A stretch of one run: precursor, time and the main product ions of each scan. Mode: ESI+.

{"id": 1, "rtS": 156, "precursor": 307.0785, "masses": [125.0642,130.0834,133.0785,134.0588,135.0283,135.0643,135.8470,136.0619,137.0517,152.0575,153.0405,169.0732,170.0473,179.0540,183.0433,188.0301,209.0849,209.1316,210.0842,213.0653,225.1005,234.0251,241.0560,261.1236,269.0525,273.1171,287.0680,305.1414], "heights": [0.08,0.12,0.09,0.29,0.12,0.07,0.08,0.96,0.09,1.00,0.24,0.10,0.10,0.07,0.07,0.07,0.10,0.11,0.07,0.14,0.09,0.07,0.22,0.08,0.37,0.11,0.09,0.09]}

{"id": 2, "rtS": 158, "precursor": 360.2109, "masses": [108.0436,120.0469,129.1042,138.0477,140.0661,152.1132,153.0387,159.0769,177.0989,182.1041,183.1144,196.1452,214.0126,215.1331,255.1026,265.0608,272.0567,277.0535,278.1198,279.0791,280.0763,281.0761,283.0655,295.0594,323.0633,324.0657,341.0758,342.0836], "heights": [0.06,0.06,0.06,0.06,0.06,0.08,0.06,0.09,0.06,0.07,0.07,0.07,0.06,0.07,0.06,0.10,0.06,0.12,0.06,0.26,0.06,0.06,0.14,0.06,1.00,0.19,0.36,0.16]}

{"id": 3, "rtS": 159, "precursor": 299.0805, "masses": [84.0834,88.0770,96.0813,97.0263,105.0518,112.0473,120.0819,129.1010,130.0885,135.0372,136.0622,137.0641,146.0295,147.0281,148.0339,152.0575,157.1363,164.1070,165.0896,167.0796,184.0865,194.0792,208.0059,226.0389,227.1260,244.0611,261.0967,297.1478], "heights": [0.06,0.05,0.06,0.10,0.05,0.05,0.08,0.06,0.07,0.05,1.00,0.07,0.05,0.05,0.05,0.10,0.05,0.07,0.06,0.07,0.05,0.13,0.06,0.05,0.05,0.05,0.05,0.05]}

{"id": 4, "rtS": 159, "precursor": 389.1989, "masses": [91.0527,129.0643,133.0998,136.0399,147.0721,149.0227,158.0921,172.0729,177.1439,178.0482,179.0473,187.1502,195.0747,196.0583,197.0645,197.0951,201.1237,203.1350,210.0818,215.1369,222.0820,230.0827,230.1160,241.0780,281.1399,309.1902,369.0700,372.1970], "heights": [0.05,0.06,0.07,0.08,0.08,0.05,0.05,0.05,0.04,0.75,0.06,0.07,0.08,1.00,0.12,0.06,0.05,0.05,0.04,0.06,0.05,0.05,0.05,0.05,0.05,0.05,0.13,0.05]}

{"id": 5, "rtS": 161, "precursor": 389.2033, "masses": [113.0749,130.0515,133.0643,136.0380,143.1192,148.0381,156.0758,168.0682,171.1137,178.0493,179.0481,180.0762,186.1219,195.0729,196.0592,197.0648,197.1392,201.1157,212.1072,215.1335,220.1336,224.1552,229.1270,240.0978,334.0433,351.0555,369.0809,371.1976], "heights": [0.04,0.07,0.03,0.13,0.06,0.05,0.03,0.03,0.05,0.60,0.05,0.04,0.03,0.04,1.00,0.12,0.06,0.04,0.03,0.04,0.03,0.03,0.03,0.06,0.03,0.06,0.06,0.05]}

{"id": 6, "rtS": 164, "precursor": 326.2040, "masses": [84.0827,107.0511,120.0795,129.0994,152.0375,154.0631,168.0377,183.0521,192.0670,193.0756,196.0375,209.0671,221.0683,224.0347,233.0115,237.0631,249.0640,252.0329,265.0574,267.0720,283.0710,293.0529,311.0637], "heights": [0.03,0.02,0.03,0.03,0.02,0.02,0.03,0.02,0.11,0.03,0.06,0.10,0.06,0.10,0.03,0.09,0.46,0.02,0.39,0.16,0.26,1.00,0.38]}

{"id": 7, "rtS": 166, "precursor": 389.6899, "masses": [102.0557,110.0723,116.0697,120.0805,129.0619,136.0381,152.0667,159.0726,178.0493,179.0564,196.0594,196.0969,197.0636,215.1422,230.1422,241.0823,244.1657,351.0488,352.0634,356.1432,369.0713], "heights": [0.02,0.03,0.06,0.02,0.03,0.14,0.02,0.02,0.60,0.03,1.00,0.03,0.09,0.03,0.02,0.02,0.02,0.03,0.02,0.02,0.04]}

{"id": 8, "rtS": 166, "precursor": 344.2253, "masses": [86.0985,120.0408,129.0983,132.0438,133.0848,134.0594,141.0987,150.0512,151.0628,192.0965,200.1335,212.1021,219.1587,229.1226,232.1031,242.0890,259.1156,284.1116,302.1196,303.1218,307.0721,309.0474,309.1382,325.0839,326.0930,327.0551,327.1171,328.1219], "heights": [0.23,0.11,0.16,0.27,0.28,0.17,0.11,0.08,0.11,0.09,0.13,0.12,0.08,0.08,0.16,0.26,0.46,0.16,0.27,0.09,0.31,0.10,0.14,0.37,0.08,0.14,1.00,0.17]}

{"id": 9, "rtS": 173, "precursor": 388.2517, "masses": [86.0978,108.0444,110.0601,119.0465,120.0788,129.1028,136.0383,143.1152,148.1053,152.0713,178.0484,188.0650,195.0877,196.0592,230.1362,327.1002,351.0636,369.0680,373.1006], "heights": [0.03,0.09,0.03,0.03,0.02,0.04,0.61,0.04,0.02,0.05,1.00,0.03,0.06,0.79,0.03,0.02,0.06,0.04,0.05]}

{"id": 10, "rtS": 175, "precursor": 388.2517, "masses": [108.0427,110.0583,116.0706,136.0383,152.0679,154.0441,178.0482,196.0589,351.0548], "heights": [0.06,0.05,0.03,0.48,0.02,0.02,1.00,0.74,0.03]}

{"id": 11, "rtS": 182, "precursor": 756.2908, "masses": [85.0279,97.0283,98.0306,109.0316,113.0612,127.0367,127.0725,143.0691,144.0721,145.0511,154.0489,155.0698,166.0489,178.0493,185.0813,196.0587,201.1111,203.0901,204.0836,208.0635,220.0637,280.0795,281.0921,298.0903,299.0956,316.1022,317.1061,318.1051], "heights": [0.04,0.13,0.04,0.03,0.08,0.10,0.07,0.20,0.05,0.07,0.33,0.10,0.06,0.10,0.12,0.26,0.03,0.23,0.06,0.04,0.13,0.24,0.03,0.69,0.10,1.00,0.14,0.03]}

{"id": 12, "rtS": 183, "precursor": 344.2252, "masses": [86.0970,98.0203,105.0336,129.1009,138.0861,150.0538,155.1186,166.0474,192.0660,196.0387,201.1229,206.0798,223.0774,224.0297,235.0859,251.0770,252.0831,263.0780,264.0901,279.0732,280.0777,281.0887,297.0849,298.0854,307.0689,308.0732,325.0783,326.0786], "heights": [0.04,0.04,0.03,0.03,0.03,0.03,0.06,0.04,0.08,0.09,0.03,0.03,0.06,0.08,0.05,0.08,0.03,0.25,0.07,0.31,0.08,0.12,0.18,0.04,1.00,0.21,0.61,0.18]}

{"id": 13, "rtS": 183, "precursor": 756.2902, "masses": [97.0256,113.0607,129.0976,130.0833,143.0695,144.0689,154.0496,166.0493,182.0766,187.1141,196.0600,203.0899,207.0575,220.0572,221.0987,228.1326,229.1535,280.0789,298.0908,299.0958,316.1008,317.1035,398.1713,415.1752,587.1719,694.3011,754.3830,756.2874], "heights": [0.08,0.22,0.07,0.07,0.35,0.07,0.60,0.21,0.07,0.07,0.30,0.27,0.07,0.28,0.13,0.07,0.13,0.20,0.59,0.10,1.00,0.41,0.08,0.07,0.09,0.07,0.07,0.15]}

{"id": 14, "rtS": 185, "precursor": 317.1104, "masses": [91.0534,107.0502,108.0455,109.0665,110.0698,119.0492,123.0806,130.0891,136.0394,136.0753,146.0234,146.0605,152.0360,154.0482,164.0322,169.0745,195.0912,201.1206,223.0520,235.0459,269.0769,279.0352,281.0555,282.0623,297.0966,298.0532,299.0635,300.0601], "heights": [0.54,0.13,0.23,0.07,0.05,0.36,0.05,0.04,0.35,1.00,0.11,0.05,0.08,0.09,0.15,0.06,0.13,0.05,0.05,0.10,0.06,0.07,0.11,0.08,0.07,0.05,0.12,0.07]}

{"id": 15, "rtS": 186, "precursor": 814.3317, "masses": [101.0583,143.0703,145.0506,154.0486,161.0781,166.0457,178.0488,179.0504,185.0793,196.0602,203.0899,220.0556,221.0979,232.0551,243.1219,261.1333,262.0672,279.1426,280.0794,281.0800,298.0884,299.0915,300.1611,316.0998,317.1020,536.2029,537.1962,814.3421], "heights": [0.04,0.37,0.05,0.17,0.04,0.06,0.05,0.03,0.21,0.19,0.12,0.12,0.06,0.04,0.04,0.03,0.06,0.07,0.13,0.04,0.52,0.10,0.04,1.00,0.16,0.09,0.04,0.04]}

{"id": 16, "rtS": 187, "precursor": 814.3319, "masses": [113.0591,127.0395,143.0691,145.0497,154.0490,155.0522,161.0788,166.0504,185.0791,186.0829,196.0581,197.0604,202.0528,203.0874,215.1374,220.0583,229.1194,244.0580,262.0721,279.1406,280.0811,298.0896,299.0968,316.1010,317.1030,318.1084,536.1912,814.3358], "heights": [0.08,0.04,0.38,0.03,0.16,0.04,0.04,0.04,0.12,0.04,0.26,0.06,0.04,0.06,0.03,0.10,0.03,0.03,0.03,0.05,0.15,0.51,0.07,1.00,0.15,0.04,0.06,0.05]}

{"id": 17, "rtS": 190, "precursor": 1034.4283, "masses": [136.0356,143.0684,154.0493,155.0723,161.0759,179.0829,185.0793,196.0548,203.0927,220.0523,221.0982,261.1277,279.1395,280.0743,280.1477,281.0771,298.0922,316.1000,317.1036,337.1926,364.1724,375.1432,383.1434,488.1738,536.1959,537.2188,756.2901,1034.4242], "heights": [0.05,0.13,0.06,0.05,0.04,0.04,0.06,0.06,0.11,0.07,0.08,0.04,0.21,0.04,0.04,0.05,0.16,1.00,0.06,0.05,0.04,0.04,0.05,0.04,0.16,0.03,0.05,0.05]}

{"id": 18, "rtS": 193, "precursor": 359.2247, "masses": [84.0819,86.0962,120.0818,143.1158,154.0531,156.0823,162.0495,180.0635,180.1081,183.1124,185.1675,186.0879,188.0715,189.1201,199.1062,200.1327,201.1452,213.1197,214.1268,215.1360,217.1278,240.1379,321.0842,322.0830,339.0934,340.0966,342.1697,357.1017], "heights": [0.03,0.03,0.11,0.07,0.04,0.03,0.03,0.19,0.03,0.03,0.04,0.07,0.03,0.03,0.03,0.07,0.03,0.12,0.04,0.03,0.07,0.03,0.52,0.10,1.00,0.25,0.03,0.12]}

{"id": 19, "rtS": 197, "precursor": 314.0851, "masses": [79.0438,80.0143,86.0978,92.0507,94.0677,105.0308,107.0501,110.0724,120.0440,122.0617,129.1030,135.0417,136.0357,148.0388,149.0417,149.0604,160.0727,166.0488,169.0829,177.0742,198.0862,210.1306,225.1362,235.0866,236.0534,253.0931,279.0325,299.0685], "heights": [0.04,0.03,0.03,0.05,0.03,0.03,0.03,0.03,0.27,0.05,0.03,0.03,0.07,1.00,0.07,0.05,0.03,0.53,0.05,0.04,0.03,0.03,0.03,0.07,0.03,0.03,0.05,0.08]}

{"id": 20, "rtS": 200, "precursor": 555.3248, "masses": [86.0963,87.1014,120.0799,129.1014,136.0755,143.1195,156.0139,163.0446,166.0507,171.1144,175.1095,187.1047,229.1600,230.1015,235.1651,263.1551,267.1273,268.1306,277.1166,290.0639,293.1100,301.1019,311.1835,318.1396,328.1104,328.1491,349.1813,427.1725], "heights": [0.55,0.06,0.11,0.05,0.11,0.04,0.05,0.05,0.05,0.06,0.04,0.09,0.05,0.06,0.15,0.05,1.00,0.19,0.05,0.04,0.04,0.04,0.09,0.04,0.05,0.06,0.05,0.04]}

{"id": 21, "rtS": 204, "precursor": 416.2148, "masses": [84.0822,108.0454,126.0924,136.0374,136.0723,154.0509,166.0493,182.0948,192.0634,199.0143,200.0690,202.0501,202.1221,210.0746,215.0867,223.1057,227.1083,231.0929,238.1121,239.0839,255.1127,256.1107,257.0999,260.0831,273.1205,274.1250,277.1086,298.1513], "heights": [0.04,0.05,0.04,0.32,0.05,0.06,0.04,0.06,0.74,0.04,0.11,0.04,0.05,0.59,0.05,0.04,0.05,0.04,0.04,0.04,0.36,0.14,0.06,0.06,1.00,0.19,0.04,0.05]}

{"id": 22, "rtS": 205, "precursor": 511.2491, "masses": [120.0444,120.0804,129.1039,130.0862,136.0737,137.0578,166.0534,173.0964,173.1251,176.0367,187.1079,197.1312,205.0978,225.1261,233.1574,240.1253,243.1363,267.1181,268.1196,277.1166,285.1218,301.1138,316.1291,458.1044,464.1382,474.0948,476.1060,490.1150], "heights": [0.19,0.19,0.04,0.04,0.05,0.04,0.03,0.03,0.04,0.04,0.05,0.06,0.05,0.04,0.04,0.04,0.04,1.00,0.19,0.05,0.03,0.07,0.03,0.03,0.05,0.04,0.04,0.04]}

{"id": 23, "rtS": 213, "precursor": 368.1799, "masses": [86.0985,110.0708,142.1230,143.1165,154.0618,161.0617,181.0728,187.1436,196.0359,200.0565,237.0624,251.1130,263.0372,265.0587,279.0421,283.0673,291.1090,307.1039,309.1279,325.1153,334.0772,335.1006,352.0898,353.1090], "heights": [0.03,0.03,0.03,0.02,0.02,0.03,0.02,0.04,0.02,0.03,0.04,0.04,0.02,0.19,0.03,0.03,0.19,0.07,0.05,0.03,0.19,1.00,0.15,0.76]}

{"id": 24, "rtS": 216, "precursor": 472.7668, "masses": [116.0691,128.0743,136.0740,143.1157,175.1176,183.1084,186.1690,197.1271,206.1154,211.1417,214.1534,215.1352,229.1501,231.1728,232.1690,242.1414,243.1294,299.1039,317.1114,318.1143,329.1079,330.1156,333.1017,335.1210,428.2629,456.2496,470.1853,471.1650], "heights": [0.06,0.06,0.06,0.12,0.10,0.07,0.07,0.14,0.17,0.08,0.10,0.19,0.14,0.07,0.06,0.14,0.22,0.13,1.00,0.23,0.31,0.08,0.07,0.16,0.14,0.07,0.13,0.07]}

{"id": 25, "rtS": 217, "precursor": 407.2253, "masses": [120.0795,129.0666,136.0737,166.0839,167.0742,178.0500,186.0881,193.0814,196.1391,197.1270,208.1331,211.0517,230.1240,234.0998,239.0503,290.0903,292.0705,302.0926,310.1015,318.0856,319.0691,320.0661,328.0651,330.0872,331.0635,346.0794,374.0725,392.0838], "heights": [0.15,0.08,0.09,0.10,0.07,0.10,0.06,0.06,0.08,0.08,0.06,0.05,0.05,0.06,0.05,0.11,0.11,0.09,0.05,0.11,0.05,0.15,0.06,0.13,0.06,0.12,1.00,0.50]}

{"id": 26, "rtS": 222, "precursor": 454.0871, "masses": [120.0836,135.0464,157.0665,162.0570,178.0469,180.0672,215.1342,256.0703,304.0967,342.0952,344.0721,372.0601,374.0806,375.1162,390.1068,400.0556,401.0635,416.0933,417.0886,418.0731,419.0670,419.1034,420.0851,420.1201,434.0999,436.0763,436.1132,437.1090], "heights": [0.06,0.07,0.07,0.17,0.06,0.38,0.08,0.07,0.07,0.09,0.14,0.14,0.07,0.07,0.18,1.00,0.18,0.11,0.06,0.34,0.16,0.12,0.08,0.08,0.10,0.08,0.31,0.08]}

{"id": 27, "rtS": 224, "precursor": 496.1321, "masses": [86.0955,108.0439,111.0833,120.0794,133.0669,159.0970,162.0542,180.0647,180.1027,181.0634,189.0850,201.1177,203.0766,222.1313,223.1534,253.0961,281.0534,291.0903,299.0647,300.0638,317.0730,325.0822,431.1529,458.0922,459.0993,460.1086,476.1131,494.1211], "heights": [0.04,0.04,0.03,0.10,0.04,0.04,0.30,1.00,0.05,0.04,0.03,0.06,0.04,0.03,0.04,0.04,0.06,0.03,0.32,0.06,0.21,0.05,0.03,0.05,0.04,0.05,0.11,0.07]}

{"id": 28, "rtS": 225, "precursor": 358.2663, "masses": [86.0966,93.0470,106.0659,107.0500,120.0788,132.0793,134.0611,150.0387,151.0833,153.0419,160.0773,162.0537,180.0638,180.0970,186.0506,195.0540,199.1814,219.1101,221.1284,251.0519,259.1382,269.0506,277.0640,279.0446,293.0563,321.0492,322.0522,339.0606], "heights": [0.21,0.09,0.29,0.14,0.10,0.08,0.11,0.10,0.08,0.13,0.09,1.00,0.89,0.07,0.08,0.09,0.09,0.07,0.08,0.09,0.07,0.11,0.09,0.21,0.13,0.47,0.21,0.32]}

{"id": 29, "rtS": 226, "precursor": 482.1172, "masses": [120.0809,136.0769,142.0812,146.0251,164.0311,166.0549,166.0853,167.0530,174.0493,199.1089,255.1344,328.1129,372.0894,384.0901,401.0841,426.0598,428.0857,429.0872,444.0838,445.0953,446.0964,447.0988,448.1042,462.0940,464.1075,465.1122,466.1166,482.1182], "heights": [0.02,0.05,0.02,0.02,0.04,0.03,0.02,0.02,0.03,0.02,0.03,0.02,0.02,0.03,0.03,0.04,0.53,0.09,0.13,0.03,0.99,0.22,0.07,0.07,1.00,0.17,0.03,0.31]}

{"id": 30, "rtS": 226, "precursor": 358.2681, "masses": [86.0958,106.0658,120.0792,122.0748,134.0610,137.0684,137.0996,140.1428,145.0892,149.1091,153.0426,162.0545,162.0838,180.0650,189.1006,223.0501,237.0608,251.0427,252.0425,260.0988,279.0433,295.0638,297.0501,297.1077,321.0486,322.0521,339.0600,340.1584], "heights": [0.12,0.16,0.08,0.06,0.38,0.06,0.06,0.05,0.05,0.06,0.06,1.00,0.04,0.94,0.06,0.08,0.10,0.05,0.04,0.04,0.13,0.05,0.06,0.05,0.32,0.08,0.22,0.04]}

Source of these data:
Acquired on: maXis
Study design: Fecal sample LC-MS/MS data from patients with varying inflammatory bowel disease severity.
This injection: run type: blank
Title: IBD Severity
